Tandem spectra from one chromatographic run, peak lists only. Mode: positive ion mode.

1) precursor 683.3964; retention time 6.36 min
- 339.1841 / 6
- 340.1867 / 1
- 353.1987 / 34
- 354.2024 / 8
- 355.1795 / 2
- 355.2127 / 3
- 367.1793 / 14
- 368.1828 / 4
- 665.3813 / 1
- 683.3934 / 100

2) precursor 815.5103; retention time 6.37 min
- 353.1982 / 4
- 467.2727 / 3
- 483.2699 / 3
- 485.2835 / 53
- 486.2882 / 20
- 487.2912 / 5
- 797.5002 / 4
- 798.5031 / 2
- 813.4986 / 9
- 815.5106 / 100

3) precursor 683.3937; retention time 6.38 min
- 339.1822 / 9
- 340.1857 / 2
- 353.1989 / 2
- 355.2130 / 1
- 367.1793 / 30
- 368.1814 / 7
- 369.1887 / 1
- 639.4014 / 1
- 665.3856 / 1
- 683.3934 / 100

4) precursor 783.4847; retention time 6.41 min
- 339.1819 / 3
- 419.3173 / 2
- 465.2572 / 4
- 466.2582 / 1
- 467.2724 / 36
- 468.2757 / 13
- 469.2823 / 3
- 471.3245 / 3
- 781.4674 / 11
- 783.4847 / 100

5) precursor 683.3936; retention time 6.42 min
- 339.1813 / 7
- 353.1968 / 12
- 354.2022 / 3
- 355.1793 / 2
- 355.2163 / 4
- 367.1790 / 21
- 368.1829 / 6
- 369.1920 / 4
- 487.2934 / 2
- 683.3925 / 100

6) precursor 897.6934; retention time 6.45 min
- 75.0087 / 8
- 93.0202 / 32
- 133.0218 / 5
- 184.0507 / 7
- 299.2835 / 7
- 317.2931 / 100
- 318.2964 / 16
- 319.3017 / 5
- 471.3231 / 15
- 895.4988 / 3

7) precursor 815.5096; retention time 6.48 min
- 440.3154 / 6
- 465.2557 / 8
- 471.3197 / 6
- 480.3418 / 7
- 483.2673 / 14
- 485.2822 / 58
- 486.2901 / 29
- 487.2936 / 7
- 813.4968 / 46
- 815.5100 / 100

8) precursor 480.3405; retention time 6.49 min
- 98.0631 / 5
- 98.9511 / 5
- 154.9845 / 5
- 172.9973 / 3
- 308.3188 / 100
- 309.3220 / 29
- 326.3296 / 17
- 327.3334 / 4
- 462.3308 / 4
- 480.3397 / 9

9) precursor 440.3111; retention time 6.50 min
- 152.0419 / 28
- 194.0953 / 7
- 204.0904 / 6
- 222.1239 / 9
- 236.1436 / 8
- 376.3098 / 41
- 377.3157 / 15
- 425.2849 / 6
- 438.2935 / 7
- 440.3117 / 100

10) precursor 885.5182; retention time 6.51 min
- 104.0753 / 2
- 381.1955 / 1
- 440.3120 / 2
- 520.5040 / 2
- 527.2957 / 29
- 528.2983 / 11
- 529.3016 / 2
- 825.4923 / 7
- 826.4995 / 6
- 885.5187 / 100

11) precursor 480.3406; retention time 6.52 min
- 98.0653 / 4
- 154.9858 / 14
- 185.9738 / 5
- 233.0937 / 6
- 308.3180 / 100
- 309.3222 / 26
- 326.3304 / 17
- 327.3290 / 6
- 462.3291 / 5
- 480.3418 / 9

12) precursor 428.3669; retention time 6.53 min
- 84.9930 / 75
- 85.9967 / 3
- 95.0519 / 1
- 129.0498 / 1
- 144.0752 / 12
- 267.2529 / 5
- 285.2661 / 1
- 369.2909 / 18
- 370.2948 / 4
- 428.3668 / 100

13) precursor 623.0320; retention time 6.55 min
- 393.9632 / 17
- 413.9696 / 9
- 415.9650 / 11
- 455.9822 / 14
- 475.9893 / 17
- 477.9857 / 29
- 540.0038 / 77
- 541.0064 / 9
- 558.0154 / 26
- 623.0317 / 100

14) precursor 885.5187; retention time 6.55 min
- 520.5001 / 2
- 527.2947 / 36
- 528.3007 / 13
- 529.3007 / 3
- 807.4835 / 4
- 808.4871 / 2
- 825.4966 / 5
- 826.4959 / 3
- 867.5086 / 3
- 885.5181 / 100

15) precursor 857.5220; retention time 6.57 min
- 353.1990 / 1
- 467.2716 / 1
- 527.2955 / 9
- 528.2989 / 4
- 529.3014 / 1
- 797.5006 / 3
- 798.5031 / 2
- 799.5057 / 1
- 855.5145 / 1
- 857.5223 / 100

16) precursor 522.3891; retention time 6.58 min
- 86.0613 / 15
- 104.0748 / 69
- 105.0777 / 5
- 124.9706 / 30
- 166.0387 / 6
- 181.0031 / 26
- 184.0510 / 84
- 185.0540 / 4
- 240.0822 / 27
- 522.3886 / 100

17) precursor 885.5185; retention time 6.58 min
- 381.1953 / 2
- 509.2856 / 2
- 527.2957 / 35
- 528.2996 / 10
- 529.3032 / 2
- 807.4852 / 2
- 825.4968 / 4
- 826.5007 / 2
- 867.5098 / 3
- 885.5181 / 100

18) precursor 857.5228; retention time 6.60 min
- 353.1986 / 2
- 467.2730 / 1
- 527.2960 / 19
- 528.2992 / 6
- 529.3024 / 1
- 797.5004 / 3
- 798.5016 / 2
- 855.5074 / 1
- 857.5226 / 100

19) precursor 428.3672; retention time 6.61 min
- 60.0413 / 1
- 84.9929 / 94
- 85.9971 / 6
- 109.0694 / 2
- 111.0862 / 1
- 144.0754 / 15
- 267.2528 / 3
- 369.2894 / 16
- 370.2943 / 3
- 428.3661 / 100

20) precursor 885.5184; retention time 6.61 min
- 104.0750 / 2
- 510.2895 / 2
- 527.2960 / 54
- 528.2983 / 19
- 529.3011 / 4
- 807.4836 / 4
- 808.4879 / 2
- 825.4958 / 5
- 867.5090 / 4
- 885.5172 / 100

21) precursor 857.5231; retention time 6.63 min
- 353.1996 / 2
- 354.2029 / 1
- 467.2712 / 1
- 527.2958 / 26
- 528.2997 / 9
- 529.3026 / 2
- 797.5019 / 2
- 798.5042 / 1
- 855.5073 / 1
- 857.5229 / 100

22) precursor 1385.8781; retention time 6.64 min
- 551.3853 / 20
- 569.3972 / 34
- 597.3930 / 49
- 598.3993 / 19
- 615.4041 / 100
- 616.4084 / 37
- 657.4156 / 45
- 675.4274 / 76
- 676.4297 / 34
- 715.4182 / 35

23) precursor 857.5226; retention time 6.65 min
- 353.2003 / 2
- 354.2030 / 1
- 467.2735 / 2
- 527.2961 / 30
- 528.2989 / 11
- 529.3031 / 2
- 797.5008 / 3
- 798.5084 / 1
- 855.5043 / 1
- 857.5228 / 100

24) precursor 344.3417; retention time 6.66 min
- 74.0226 / 76
- 85.0663 / 14
- 119.0549 / 10
- 121.0697 / 12
- 149.1075 / 7
- 157.0775 / 6
- 159.0944 / 10
- 341.1644 / 9
- 342.1714 / 19
- 344.3421 / 100

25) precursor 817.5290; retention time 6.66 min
- 135.0888 / 19
- 147.0908 / 9
- 175.0520 / 100
- 176.0551 / 13
- 217.1765 / 10
- 259.1532 / 15
- 431.2861 / 9
- 433.2306 / 12
- 449.2986 / 10
- 815.5002 / 10

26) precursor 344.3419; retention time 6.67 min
- 74.0224 / 100
- 85.0656 / 7
- 92.0367 / 5
- 93.0358 / 6
- 119.0546 / 9
- 145.0751 / 13
- 149.1030 / 7
- 159.0917 / 10
- 282.2627 / 6
- 344.3416 / 74

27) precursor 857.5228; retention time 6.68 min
- 353.1989 / 3
- 354.2021 / 1
- 467.2726 / 2
- 527.2956 / 41
- 528.2996 / 14
- 529.3016 / 2
- 797.4998 / 2
- 798.5039 / 1
- 855.5103 / 1
- 857.5225 / 100

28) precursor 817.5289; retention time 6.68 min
- 135.0893 / 21
- 149.1062 / 11
- 175.0522 / 100
- 176.0553 / 16
- 213.0705 / 13
- 217.1755 / 11
- 259.1536 / 13
- 431.2871 / 12
- 433.2296 / 12
- 815.4997 / 11

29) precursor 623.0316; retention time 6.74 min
- 393.9633 / 16
- 413.9688 / 10
- 415.9650 / 9
- 455.9821 / 15
- 475.9885 / 20
- 477.9845 / 32
- 540.0038 / 77
- 541.0059 / 9
- 558.0143 / 23
- 623.0322 / 100

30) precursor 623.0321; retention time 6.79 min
- 393.9623 / 17
- 413.9686 / 11
- 415.9657 / 13
- 455.9818 / 16
- 475.9881 / 17
- 477.9839 / 30
- 540.0040 / 77
- 541.0078 / 9
- 558.0151 / 25
- 623.0316 / 100

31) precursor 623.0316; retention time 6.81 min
- 393.9634 / 18
- 413.9684 / 10
- 415.9650 / 10
- 455.9820 / 16
- 475.9897 / 17
- 477.9850 / 31
- 540.0042 / 85
- 541.0089 / 10
- 558.0141 / 25
- 623.0313 / 100

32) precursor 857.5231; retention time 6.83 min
- 353.1993 / 3
- 440.3114 / 19
- 441.3147 / 5
- 442.3115 / 1
- 467.2724 / 2
- 527.2960 / 23
- 528.2997 / 8
- 529.3037 / 2
- 797.4985 / 1
- 857.5229 / 100

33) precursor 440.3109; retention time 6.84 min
- 152.0421 / 9
- 166.0591 / 2
- 194.0927 / 2
- 222.1283 / 2
- 360.3142 / 5
- 361.3163 / 1
- 376.3094 / 18
- 377.3123 / 4
- 425.2877 / 2
- 440.3109 / 100

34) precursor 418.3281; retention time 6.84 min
- 90.0026 / 3
- 108.0160 / 12
- 126.0627 / 1
- 133.9986 / 1
- 336.3156 / 41
- 337.3193 / 11
- 338.3215 / 1
- 354.3269 / 100
- 355.3305 / 22
- 356.3327 / 3

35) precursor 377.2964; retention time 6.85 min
- 109.0340 / 5
- 119.0544 / 2
- 121.0713 / 3
- 123.0508 / 13
- 179.1202 / 100
- 180.1231 / 12
- 193.1376 / 4
- 321.2308 / 7
- 359.2839 / 3
- 377.2959 / 34

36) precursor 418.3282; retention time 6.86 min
- 90.0027 / 4
- 108.0161 / 15
- 112.0441 / 1
- 133.9994 / 2
- 336.3153 / 52
- 337.3188 / 12
- 338.3227 / 2
- 354.3268 / 100
- 355.3301 / 23
- 356.3326 / 3

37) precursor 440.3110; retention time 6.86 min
- 124.0074 / 2
- 152.0422 / 9
- 166.0595 / 2
- 194.0938 / 2
- 236.1450 / 2
- 360.3138 / 7
- 376.3096 / 20
- 377.3133 / 5
- 425.2877 / 2
- 440.3107 / 100

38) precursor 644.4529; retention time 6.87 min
- 104.0747 / 38
- 132.0737 / 15
- 264.2535 / 5
- 280.2494 / 2
- 437.3015 / 2
- 502.4936 / 7
- 503.4983 / 2
- 520.5068 / 8
- 641.4185 / 3
- 644.4525 / 100

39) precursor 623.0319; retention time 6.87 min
- 331.9446 / 9
- 393.9616 / 15
- 413.9698 / 11
- 455.9818 / 13
- 475.9890 / 17
- 477.9852 / 28
- 540.0036 / 76
- 541.0059 / 9
- 558.0145 / 26
- 623.0315 / 100

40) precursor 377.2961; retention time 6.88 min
- 109.0337 / 6
- 123.0509 / 78
- 124.0549 / 5
- 137.0694 / 5
- 179.1198 / 34
- 303.2178 / 6
- 321.2306 / 69
- 322.2337 / 11
- 359.2840 / 10
- 377.2960 / 100

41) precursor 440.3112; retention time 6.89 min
- 152.0423 / 10
- 166.0598 / 4
- 233.1004 / 3
- 242.1082 / 3
- 360.3142 / 6
- 361.3146 / 3
- 376.3091 / 21
- 377.3131 / 5
- 425.2889 / 3
- 440.3108 / 100

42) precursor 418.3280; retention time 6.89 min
- 90.0028 / 4
- 97.0682 / 1
- 108.0157 / 16
- 126.0622 / 1
- 336.3158 / 44
- 337.3188 / 10
- 354.3265 / 100
- 355.3303 / 22
- 356.3294 / 2
- 399.2759 / 2

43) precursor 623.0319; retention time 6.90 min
- 393.9633 / 17
- 413.9700 / 13
- 415.9653 / 11
- 455.9828 / 18
- 475.9884 / 18
- 477.9849 / 34
- 540.0036 / 95
- 541.0085 / 10
- 558.0150 / 30
- 623.0314 / 100

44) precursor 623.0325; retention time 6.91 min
- 331.9424 / 11
- 393.9622 / 20
- 413.9718 / 13
- 415.9658 / 15
- 455.9823 / 17
- 475.9891 / 20
- 477.9854 / 34
- 540.0037 / 88
- 558.0152 / 29
- 623.0312 / 100

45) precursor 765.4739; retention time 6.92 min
- 184.0510 / 85
- 339.1821 / 14
- 396.2820 / 10
- 448.2787 / 4
- 449.2607 / 41
- 450.2679 / 10
- 485.2773 / 5
- 681.4111 / 4
- 744.4231 / 5
- 765.4739 / 100

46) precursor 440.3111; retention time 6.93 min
- 133.0712 / 3
- 135.0887 / 4
- 137.0318 / 3
- 152.0417 / 11
- 233.1008 / 6
- 242.1095 / 4
- 376.3105 / 21
- 377.3138 / 4
- 425.2867 / 3
- 440.3098 / 100

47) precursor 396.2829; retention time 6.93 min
- 137.0539 / 7
- 144.0526 / 14
- 164.0795 / 5
- 329.1906 / 5
- 332.2798 / 16
- 333.2867 / 5
- 357.2298 / 100
- 358.2319 / 14
- 381.2638 / 5
- 396.2831 / 87

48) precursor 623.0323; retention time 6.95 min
- 331.9417 / 9
- 393.9626 / 17
- 413.9700 / 11
- 415.9648 / 11
- 455.9827 / 17
- 475.9893 / 18
- 477.9850 / 33
- 540.0037 / 85
- 558.0142 / 31
- 623.0314 / 100

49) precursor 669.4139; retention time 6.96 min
- 339.1819 / 25
- 340.1848 / 5
- 341.1941 / 1
- 353.1987 / 29
- 354.2029 / 8
- 625.4212 / 2
- 651.3997 / 3
- 652.4044 / 2
- 667.3956 / 3
- 669.4131 / 100

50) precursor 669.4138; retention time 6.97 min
- 339.1821 / 22
- 340.1863 / 5
- 353.1986 / 33
- 354.2034 / 9
- 355.1784 / 2
- 355.2061 / 2
- 625.4218 / 2
- 651.4055 / 4
- 667.4003 / 2
- 669.4143 / 100

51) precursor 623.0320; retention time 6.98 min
- 393.9622 / 16
- 413.9691 / 10
- 415.9653 / 11
- 455.9830 / 13
- 475.9896 / 15
- 477.9846 / 30
- 540.0039 / 76
- 541.0060 / 9
- 558.0143 / 23
- 623.0317 / 100

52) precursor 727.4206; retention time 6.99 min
- 184.0513 / 8
- 353.1987 / 5
- 367.1821 / 5
- 397.1907 / 24
- 411.2090 / 10
- 667.3984 / 12
- 668.4019 / 6
- 669.4117 / 10
- 725.4104 / 6
- 727.4209 / 100

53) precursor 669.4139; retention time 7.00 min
- 339.1817 / 21
- 340.1875 / 5
- 353.1986 / 39
- 354.2018 / 11
- 355.2063 / 2
- 367.1829 / 3
- 625.4215 / 3
- 651.4064 / 2
- 667.3974 / 3
- 669.4135 / 100

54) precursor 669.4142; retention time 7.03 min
- 339.1829 / 17
- 340.1856 / 4
- 352.1908 / 2
- 353.1986 / 29
- 354.2021 / 8
- 367.1833 / 3
- 651.4042 / 3
- 652.4113 / 2
- 667.4008 / 4
- 669.4136 / 100

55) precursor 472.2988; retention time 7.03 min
- 85.0659 / 4
- 96.9952 / 7
- 103.0074 / 4
- 184.0507 / 3
- 315.2193 / 6
- 369.3493 / 7
- 375.2421 / 4
- 412.2745 / 74
- 413.2787 / 20
- 472.2988 / 100

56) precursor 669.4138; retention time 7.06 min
- 337.1669 / 4
- 339.1831 / 21
- 340.1880 / 4
- 341.1973 / 3
- 353.1993 / 36
- 354.2043 / 18
- 355.2072 / 5
- 356.1871 / 4
- 667.3954 / 8
- 669.4123 / 100

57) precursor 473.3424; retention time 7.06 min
- 68.9946 / 44
- 71.0478 / 32
- 85.0661 / 72
- 96.9954 / 100
- 103.0059 / 30
- 131.0564 / 26
- 145.0239 / 39
- 412.2744 / 58
- 413.2773 / 22
- 453.3324 / 22

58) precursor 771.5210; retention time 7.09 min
- 184.0508 / 34
- 185.0540 / 2
- 467.2725 / 2
- 485.2833 / 67
- 486.2868 / 21
- 487.2908 / 4
- 768.5929 / 2
- 769.5005 / 2
- 769.5974 / 1
- 771.5203 / 100

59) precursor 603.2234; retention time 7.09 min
- 498.2008 / 67
- 499.2069 / 69
- 500.2127 / 32
- 526.1964 / 11
- 527.2050 / 78
- 528.2084 / 31
- 529.2102 / 15
- 543.2000 / 13
- 544.2055 / 16
- 603.2234 / 100

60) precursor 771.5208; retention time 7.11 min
- 184.0507 / 68
- 185.0546 / 5
- 467.2724 / 5
- 485.2833 / 100
- 486.2862 / 32
- 487.2903 / 7
- 768.5932 / 3
- 769.5049 / 4
- 769.5928 / 2
- 771.5206 / 85

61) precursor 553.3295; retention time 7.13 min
- 121.0715 / 35
- 133.0726 / 36
- 157.0759 / 50
- 169.0776 / 38
- 183.0939 / 34
- 196.1029 / 50
- 197.1101 / 33
- 211.1280 / 100
- 319.1926 / 54
- 553.3292 / 95

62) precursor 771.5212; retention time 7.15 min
- 184.0508 / 100
- 185.0545 / 6
- 467.2735 / 4
- 485.2831 / 72
- 486.2865 / 26
- 487.2903 / 4
- 768.5938 / 4
- 769.5027 / 6
- 769.5950 / 3
- 771.5198 / 59

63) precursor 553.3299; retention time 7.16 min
- 119.0555 / 65
- 121.0720 / 99
- 145.0743 / 71
- 157.0763 / 81
- 169.0771 / 66
- 171.0925 / 79
- 173.1094 / 72
- 196.1042 / 66
- 211.1287 / 100
- 553.3289 / 76

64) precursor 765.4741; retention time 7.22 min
- 124.9716 / 2
- 184.0511 / 100
- 185.0543 / 4
- 339.1842 / 2
- 449.2602 / 8
- 450.2683 / 2
- 483.2666 / 2
- 485.2856 / 3
- 747.4641 / 2
- 765.4737 / 22

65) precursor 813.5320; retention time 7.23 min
- 184.0512 / 16
- 467.2729 / 5
- 485.2807 / 2
- 527.2961 / 38
- 528.2984 / 15
- 753.5132 / 5
- 754.5136 / 3
- 759.5278 / 2
- 811.5128 / 10
- 813.5320 / 100

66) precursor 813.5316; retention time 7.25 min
- 184.0512 / 15
- 467.2739 / 5
- 527.2961 / 37
- 528.2984 / 14
- 529.3062 / 3
- 753.5057 / 6
- 754.5217 / 3
- 810.4897 / 5
- 811.5064 / 10
- 813.5306 / 100

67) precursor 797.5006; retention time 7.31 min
- 184.0508 / 34
- 185.0549 / 2
- 353.1993 / 10
- 354.2014 / 2
- 465.2568 / 4
- 467.2715 / 56
- 468.2751 / 19
- 469.2796 / 3
- 795.4836 / 4
- 797.4998 / 100

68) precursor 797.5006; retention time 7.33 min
- 184.0510 / 100
- 185.0541 / 6
- 353.1995 / 6
- 424.3175 / 2
- 465.2554 / 10
- 466.2589 / 4
- 467.2732 / 28
- 468.2761 / 10
- 795.4875 / 12
- 797.4995 / 55

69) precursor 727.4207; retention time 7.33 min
- 184.0509 / 23
- 353.2007 / 25
- 397.1902 / 71
- 398.1933 / 19
- 399.2015 / 15
- 410.2976 / 15
- 424.3137 / 73
- 425.3192 / 17
- 725.4077 / 23
- 727.4180 / 100

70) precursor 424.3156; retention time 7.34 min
- 109.0184 / 2
- 136.0454 / 7
- 150.0627 / 5
- 178.0973 / 2
- 206.1317 / 2
- 220.1480 / 3
- 360.3141 / 14
- 361.3164 / 3
- 409.2906 / 2
- 424.3152 / 100

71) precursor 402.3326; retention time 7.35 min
- 86.0247 / 1
- 95.0509 / 1
- 108.0161 / 11
- 320.3190 / 2
- 338.3309 / 100
- 339.3346 / 22
- 340.3383 / 2

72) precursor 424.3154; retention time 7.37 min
- 136.0451 / 8
- 150.0627 / 4
- 178.0975 / 3
- 206.1312 / 2
- 220.1484 / 2
- 360.3139 / 14
- 361.3166 / 3
- 409.2912 / 4
- 422.2994 / 3
- 424.3155 / 100

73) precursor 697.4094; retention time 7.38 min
- 353.1988 / 66
- 354.2024 / 17
- 355.2034 / 2
- 357.1790 / 1
- 367.1790 / 84
- 368.1823 / 21
- 369.1847 / 3
- 697.4095 / 100

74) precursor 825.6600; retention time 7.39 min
- 184.0506 / 23
- 353.1984 / 3
- 360.3130 / 4
- 422.2987 / 10
- 424.3152 / 100
- 425.3186 / 27
- 426.3176 / 6
- 566.5480 / 3
- 697.4106 / 6
- 823.4814 / 6

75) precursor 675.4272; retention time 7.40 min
- 151.0861 / 24
- 179.0837 / 100
- 203.1232 / 17
- 218.1480 / 21
- 311.1888 / 16
- 625.3893 / 57
- 626.3925 / 25
- 643.4014 / 42
- 644.4033 / 18
- 672.4280 / 18

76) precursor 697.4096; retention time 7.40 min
- 353.1987 / 72
- 354.2023 / 16
- 355.2065 / 2
- 367.1788 / 100
- 368.1833 / 20
- 369.1855 / 5
- 381.1925 / 2
- 637.3821 / 3
- 695.3955 / 6
- 697.4095 / 97

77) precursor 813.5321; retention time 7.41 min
- 184.0513 / 10
- 467.2710 / 6
- 527.2953 / 93
- 528.2992 / 26
- 529.2994 / 6
- 753.5077 / 4
- 754.5112 / 2
- 810.4902 / 4
- 811.5142 / 5
- 813.5325 / 100

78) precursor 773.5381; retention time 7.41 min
- 133.0726 / 6
- 135.0890 / 8
- 147.0895 / 8
- 175.0515 / 22
- 184.0511 / 100
- 185.0541 / 11
- 486.2928 / 7
- 739.4942 / 6
- 770.6051 / 5
- 771.5174 / 7

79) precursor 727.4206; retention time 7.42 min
- 184.0518 / 3
- 337.1676 / 7
- 351.1825 / 12
- 353.1990 / 17
- 354.2028 / 5
- 397.1909 / 81
- 398.1938 / 20
- 399.2033 / 8
- 411.2095 / 5
- 727.4202 / 100

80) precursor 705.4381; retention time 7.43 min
- 149.0696 / 36
- 293.1783 / 32
- 567.3805 / 77
- 569.3984 / 34
- 595.3781 / 55
- 596.3739 / 34
- 613.3871 / 100
- 614.3923 / 46
- 702.4445 / 56
- 703.4463 / 55

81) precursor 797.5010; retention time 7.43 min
- 184.0507 / 100
- 185.0534 / 7
- 353.1986 / 10
- 393.1931 / 3
- 465.2574 / 28
- 466.2588 / 7
- 467.2702 / 28
- 468.2763 / 10
- 795.4849 / 50
- 797.4976 / 24

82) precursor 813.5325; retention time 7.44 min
- 184.0508 / 14
- 467.2758 / 6
- 527.2953 / 95
- 528.3009 / 30
- 529.3041 / 6
- 753.5100 / 3
- 754.5083 / 3
- 810.4879 / 6
- 811.5078 / 9
- 813.5313 / 100

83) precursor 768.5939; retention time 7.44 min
- 124.9711 / 2
- 184.0508 / 100
- 185.0538 / 7
- 339.1839 / 1
- 449.2615 / 5
- 450.2657 / 2
- 486.2912 / 1
- 765.4725 / 16
- 766.4779 / 10
- 768.5929 / 6

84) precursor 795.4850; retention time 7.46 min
- 86.0609 / 2
- 184.0510 / 100
- 185.0534 / 4
- 353.1985 / 8
- 393.1964 / 3
- 465.2555 / 48
- 466.2587 / 19
- 467.2708 / 10
- 468.2736 / 3
- 795.4834 / 46

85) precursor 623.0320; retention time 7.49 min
- 393.9629 / 16
- 413.9702 / 12
- 415.9651 / 9
- 455.9823 / 14
- 475.9893 / 16
- 477.9862 / 28
- 540.0036 / 78
- 541.0074 / 9
- 558.0153 / 24
- 623.0320 / 100

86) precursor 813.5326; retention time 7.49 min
- 184.0513 / 8
- 467.2723 / 4
- 468.2770 / 1
- 527.2958 / 65
- 528.2997 / 22
- 529.3015 / 4
- 753.5112 / 2
- 810.4971 / 2
- 811.5108 / 3
- 813.5321 / 100

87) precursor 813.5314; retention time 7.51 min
- 184.0513 / 13
- 467.2714 / 4
- 468.2741 / 2
- 527.2954 / 65
- 528.2995 / 24
- 529.3048 / 6
- 753.5112 / 2
- 810.4919 / 4
- 811.5137 / 6
- 813.5323 / 100

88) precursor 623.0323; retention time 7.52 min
- 393.9639 / 17
- 413.9695 / 9
- 415.9671 / 9
- 455.9826 / 18
- 475.9897 / 19
- 477.9857 / 29
- 540.0038 / 80
- 541.0062 / 9
- 558.0156 / 25
- 623.0312 / 100

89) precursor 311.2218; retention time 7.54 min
- 107.0539 / 8
- 119.0565 / 5
- 121.0746 / 5
- 143.0595 / 5
- 163.0533 / 9
- 168.9658 / 5
- 173.0854 / 6
- 182.0907 / 9
- 230.1282 / 7
- 311.2219 / 100

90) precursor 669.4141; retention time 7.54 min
- 339.1824 / 32
- 340.1866 / 8
- 353.1990 / 91
- 354.2018 / 22
- 355.2052 / 2
- 356.1863 / 2
- 625.4271 / 1
- 651.4074 / 2
- 667.3956 / 4
- 669.4136 / 100

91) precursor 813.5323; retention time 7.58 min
- 184.0519 / 1
- 467.2730 / 3
- 468.2761 / 1
- 509.2838 / 1
- 527.2955 / 59
- 528.2990 / 20
- 529.3021 / 4
- 753.5084 / 1
- 811.5150 / 2
- 813.5319 / 100

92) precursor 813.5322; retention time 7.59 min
- 467.2724 / 4
- 468.2757 / 1
- 509.2848 / 1
- 527.2955 / 60
- 528.2993 / 21
- 529.3020 / 4
- 753.5113 / 1
- 754.5129 / 1
- 811.5153 / 1
- 813.5320 / 100

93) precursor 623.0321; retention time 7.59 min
- 331.9436 / 11
- 393.9620 / 17
- 413.9708 / 10
- 415.9664 / 11
- 455.9840 / 14
- 475.9892 / 16
- 477.9853 / 31
- 540.0035 / 82
- 558.0153 / 27
- 623.0319 / 100

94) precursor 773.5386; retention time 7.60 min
- 135.0895 / 12
- 147.0906 / 7
- 151.0490 / 6
- 175.0519 / 10
- 177.0675 / 6
- 184.0511 / 100
- 185.0539 / 13
- 217.1758 / 6
- 421.2696 / 9
- 771.5179 / 8

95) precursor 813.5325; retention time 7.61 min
- 184.0511 / 2
- 467.2715 / 5
- 468.2768 / 2
- 509.2853 / 2
- 527.2957 / 71
- 528.2997 / 24
- 529.3016 / 5
- 753.5118 / 2
- 811.5179 / 2
- 813.5323 / 100

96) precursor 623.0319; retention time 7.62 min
- 393.9633 / 14
- 413.9699 / 9
- 415.9662 / 10
- 455.9826 / 15
- 475.9890 / 15
- 477.9852 / 28
- 540.0038 / 77
- 541.0054 / 11
- 558.0151 / 27
- 623.0315 / 100

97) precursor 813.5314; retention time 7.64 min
- 184.0503 / 7
- 467.2724 / 7
- 509.2841 / 7
- 510.2864 / 2
- 527.2952 / 100
- 528.2996 / 36
- 529.3032 / 8
- 795.5195 / 3
- 811.5173 / 7
- 813.5318 / 83

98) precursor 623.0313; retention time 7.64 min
- 331.9432 / 10
- 393.9628 / 17
- 413.9686 / 10
- 415.9659 / 12
- 455.9822 / 16
- 475.9905 / 21
- 477.9852 / 31
- 540.0037 / 90
- 558.0148 / 26
- 623.0311 / 100

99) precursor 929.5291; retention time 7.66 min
- 184.0508 / 2
- 566.5488 / 2
- 567.5549 / 1
- 653.3135 / 6
- 654.3185 / 3
- 679.3330 / 4
- 680.3354 / 1
- 767.4741 / 2
- 768.4836 / 1
- 929.5297 / 100

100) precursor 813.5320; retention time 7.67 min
- 184.0504 / 7
- 467.2730 / 5
- 509.2840 / 7
- 510.2893 / 2
- 527.2957 / 100
- 528.2988 / 35
- 529.3009 / 6
- 795.5217 / 4
- 811.5137 / 3
- 813.5326 / 79

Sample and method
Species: Sarcophyton glaucum
Mass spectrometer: maXis
Study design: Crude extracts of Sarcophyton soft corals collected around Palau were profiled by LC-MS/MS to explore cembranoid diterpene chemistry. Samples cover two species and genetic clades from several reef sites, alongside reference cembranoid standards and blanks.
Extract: dichloromethane-methanol (1:1)
Method: C18 reverse phase, ESI positive, maXis
Material: soft coral crude extract
Latitude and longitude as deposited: 7.70 N, 134.56 E
Strain: S. glaucum clade F
Dataset: Sarcophyton coral samples from Palau
